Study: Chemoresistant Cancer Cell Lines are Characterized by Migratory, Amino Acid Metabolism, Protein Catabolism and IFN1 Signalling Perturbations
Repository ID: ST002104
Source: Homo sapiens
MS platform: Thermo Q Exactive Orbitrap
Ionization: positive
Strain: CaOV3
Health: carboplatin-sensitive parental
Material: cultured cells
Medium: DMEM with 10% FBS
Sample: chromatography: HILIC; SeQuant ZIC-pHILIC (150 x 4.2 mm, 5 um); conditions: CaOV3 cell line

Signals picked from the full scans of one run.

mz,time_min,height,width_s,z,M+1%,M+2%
838.5579,3.01,9.2e6,7,1,55,-
492.3242,3.02,5.0e7,7,1,31,6
475.2973,3.04,1.0e7,7,1,30,-
934.6406,3.07,1.3e7,7,1,65,20
369.2999,3.08,3.2e7,12,-,-,-
1194.8200,3.08,2.3e7,8,1,81,41
386.3265,3.08,2.3e7,12,1,18,5
351.2894,3.08,1.0e7,12,-,-,-
586.4387,3.10,7.2e6,10,1,45,-
680.4793,3.13,2.4e8,11,1,48,12
750.4063,3.13,6.9e7,13,1,49,57
663.4537,3.13,6.2e7,11,1,47,11
473.3184,3.13,1.2e7,10,1,39,5
1070.7564,3.13,1.1e7,7,1,77,26
490.3451,3.14,1.6e7,10,1,34,-
610.1843,3.14,8.2e6,10,1,54,48
391.2843,3.16,1.8e8,13,1,28,-
742.6370,3.16,4.7e7,11,1,47,11
149.0232,3.16,2.1e7,26,1,11,-
741.6398,3.16,1.1e7,11,-,-,-
709.3774,3.16,9.0e6,13,1,46,59
1000.7877,3.16,8.2e6,8,1,66,32
403.2327,3.19,1.5e7,12,1,25,-
780.5521,3.19,1.0e7,19,-,-,-
832.5842,3.22,1.1e7,17,1,54,-
338.3417,3.23,8.0e7,52,1,24,3
756.5526,3.23,3.1e7,23,-,-,-
808.5838,3.23,2.7e7,23,1,55,-
716.6114,3.23,7.5e6,56,-,-,-
730.5377,3.25,6.6e7,23,1,45,-
806.5684,3.25,1.8e7,20,1,50,-
758.5683,3.26,1.6e8,28,1,46,-
782.5682,3.26,2.9e7,24,1,46,-
834.5990,3.26,1.1e7,23,1,44,-
728.5208,3.26,8.4e6,16,1,37,-
772.5770,3.26,8.2e6,19,-,-,-
784.5839,3.28,5.3e7,24,1,45,-
704.5213,3.28,4.1e7,24,1,48,-
810.5992,3.28,2.3e7,26,1,53,-
376.3418,3.28,1.7e7,52,-,-,-
757.5561,3.28,1.6e7,21,-,-,-
813.6182,3.28,7.3e6,46,-,-,-
792.5917,3.29,7.2e6,27,1,59,-
732.5531,3.32,1.7e8,31,1,43,14
786.5996,3.34,1.1e8,52,1,45,-
794.6072,3.34,8.2e6,28,-,-,-
678.5020,3.34,8.1e6,26,-,-,-
393.2859,3.38,2.0e8,30,1,24,-
706.5367,3.38,3.0e7,31,1,38,-
336.3262,3.38,8.4e6,36,1,27,-
760.5834,3.40,1.5e8,56,-,-,-
376.2590,3.40,3.5e7,28,1,24,5
812.6143,3.40,1.6e7,47,-,-,-
701.5584,3.40,1.0e7,24,-,-,-
744.5881,3.41,8.9e6,34,1,51,-
703.5740,3.43,2.1e7,44,-,-,-
279.1590,3.43,1.9e7,15,1,20,-
718.5801,3.44,1.1e7,48,1,48,-
482.4205,3.44,8.8e6,34,-,-,-
395.2930,3.44,8.0e6,30,-,-,-
387.3103,3.46,2.8e8,14,1,25,4
762.5909,3.46,1.9e7,57,-,-,-
788.6088,3.46,1.8e7,64,-,-,-
390.3212,3.46,1.4e7,28,-,-,-
768.5313,3.46,1.0e7,22,-,-,-
409.2927,3.47,8.8e6,14,-,-,-
686.5737,3.49,7.0e7,47,-,-,-
404.3369,3.49,2.9e7,14,1,24,-
761.5872,3.50,6.5e7,62,-,-,-
685.5769,3.50,1.7e7,47,-,-,-
704.5772,3.50,8.2e6,44,1,35,-
290.1420,3.55,2.0e7,10,1,17,-
687.5767,3.58,3.0e7,45,-,-,-
454.3893,3.59,5.2e7,33,1,31,-
658.5432,3.61,9.5e6,32,-,-,-
367.1321,3.62,4.5e8,12,1,20,4
452.3737,3.62,1.7e7,33,1,30,-
428.3732,3.65,6.2e7,33,-,-,-
272.1856,3.68,9.1e6,10,1,17,-
427.3612,3.70,1.0e8,30,-,-,-
429.3768,3.70,1.9e7,33,-,-,-
688.5793,3.70,7.9e6,44,-,-,-
425.3451,3.71,7.6e6,26,-,-,-
426.3578,3.74,3.7e8,30,-,-,-
228.1958,3.74,9.7e6,17,1,18,-
331.2844,3.74,8.1e6,45,-,-,-
424.3421,3.77,2.9e7,26,-,-,-
746.6048,3.77,8.0e6,40,-,-,-
400.3420,3.79,2.6e8,27,1,25,4
522.3559,3.79,1.6e7,28,1,33,-
348.3107,3.79,1.4e7,47,1,25,-
207.1592,3.80,9.3e7,11,1,12,1
224.1857,3.80,6.9e7,11,1,10,-
713.6082,3.80,1.6e7,55,-,-,-
714.6052,3.82,6.5e7,60,1,45,-
399.3299,3.82,1.9e7,23,-,-,-
496.3401,3.82,1.6e7,26,1,29,-
352.1324,3.86,9.4e7,12,1,18,4
340.2594,3.86,9.7e6,18,2,44,-
494.3247,3.86,9.5e6,22,1,28,-
